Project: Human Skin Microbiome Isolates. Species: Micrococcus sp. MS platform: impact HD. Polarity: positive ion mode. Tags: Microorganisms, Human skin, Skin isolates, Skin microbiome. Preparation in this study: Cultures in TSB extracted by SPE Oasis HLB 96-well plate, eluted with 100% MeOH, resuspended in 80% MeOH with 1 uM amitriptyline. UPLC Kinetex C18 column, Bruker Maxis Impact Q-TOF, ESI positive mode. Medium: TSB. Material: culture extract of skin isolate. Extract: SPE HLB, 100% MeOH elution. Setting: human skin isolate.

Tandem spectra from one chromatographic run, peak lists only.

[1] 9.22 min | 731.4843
194.9840 100
537.4844 14
731.4900 12
226.9352 10
538.4921 8
195.9869 4
158.9396 3
539.4922 3
200.9335 2
176.9759 2

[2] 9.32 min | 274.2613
274.2611 100
256.2478 24
106.0582 17
254.2362 10
148.0648 4
230.1246 4

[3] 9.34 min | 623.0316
540.0038 100
623.0308 92
477.9851 37
558.0151 33
475.9912 24
393.9631 22
455.9828 21
413.9706 16
415.9670 13
331.9434 13
541.0079 10
351.9525 9
457.9793 8
289.9286 6
269.9244 5
373.9566 5
309.9418 5
291.9256 5

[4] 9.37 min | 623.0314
540.0032 100
623.0311 82
477.9854 38
558.0137 32
475.9893 27
393.9630 21
455.9827 20
331.9444 15
415.9671 13
413.9698 13
541.0036 9
351.9519 8
457.9806 6
289.9326 6
353.9478 6
395.9599 5
329.9476 5
291.9280 4

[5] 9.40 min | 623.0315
540.0037 100
623.0317 81
477.9860 32
558.0157 31
393.9623 19
475.9895 19
455.9841 18
413.9700 14
415.9661 14
351.9495 10
331.9436 9
541.0035 9
289.9317 6
457.9781 5
353.9459 5
125.9662 4
329.9461 4
395.9591 4

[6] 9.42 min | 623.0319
540.0046 100
623.0319 89
477.9858 37
558.0156 32
475.9899 22
393.9634 19
455.9834 19
413.9707 13
415.9667 13
331.9438 12
351.9505 9
541.0059 8
289.9323 7
457.9772 6
287.9354 5
353.9466 5
395.9611 4
478.9870 4

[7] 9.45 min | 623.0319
540.0041 100
623.0311 92
477.9861 38
558.0149 37
393.9634 24
475.9899 22
455.9830 18
413.9713 14
415.9665 13
331.9438 13
541.0071 11
351.9516 8
289.9324 7
457.9790 6
373.9567 5
353.9482 5
329.9489 5
478.9837 5

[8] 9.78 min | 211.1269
154.0510 100
211.1265 90
70.0319 81
138.1040 64
98.0309 51
86.0657 43
122.9969 36
183.1300 36
114.0636 30
104.9843 21
112.0014 21
134.9988 21
164.9627 20
153.0423 19
132.9826 19
72.0114 15
127.0605 14
155.1309 13

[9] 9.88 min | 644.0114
644.0095 100
622.0281 10
70.0326 7
143.0571 6
110.0425 6
171.0560 5
211.1216 5
635.3221 5

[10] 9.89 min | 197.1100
154.0509 100
98.0310 51
197.1093 45
70.0316 45
124.0861 41
169.1131 25
72.0471 17
153.0410 12
152.0844 11
111.9999 10
137.0475 10
100.0462 10
155.0563 9
180.0816 8
141.1156 7
127.0625 7
112.9629 6
134.0347 5

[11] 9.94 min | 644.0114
644.0120 100
622.0215 14
211.1242 8
257.1766 5

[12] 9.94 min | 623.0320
540.0037 100
623.0317 93
477.9859 39
558.0156 34
393.9634 22
475.9901 21
455.9821 20
413.9716 14
415.9656 14
331.9441 12
541.0059 10
351.9510 8
289.9307 8
457.9780 6
287.9360 4
291.9259 4
353.9473 4
269.9235 4

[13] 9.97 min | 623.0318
540.0042 100
623.0319 98
477.9854 37
558.0150 32
393.9636 22
475.9891 21
455.9833 17
413.9714 14
415.9660 14
331.9434 10
541.0083 10
351.9521 8
289.9315 7
457.9797 6
395.9601 5

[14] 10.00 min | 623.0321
540.0043 100
623.0310 94
477.9860 38
558.0153 32
475.9890 23
393.9635 21
455.9826 18
413.9705 14
415.9672 13
331.9454 11
541.0068 10
351.9516 9
457.9791 7
289.9312 7
353.9462 5
125.9663 5
373.9554 4
333.9409 4

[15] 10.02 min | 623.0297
540.0026 100
623.0299 92
477.9835 36
558.0135 35
393.9629 22
475.9882 20
455.9819 17
415.9653 13
413.9685 13
331.9423 11
351.9499 9
541.0042 9
289.9294 7
457.9760 6
269.9234 5
373.9556 5
395.9589 5
287.9344 4
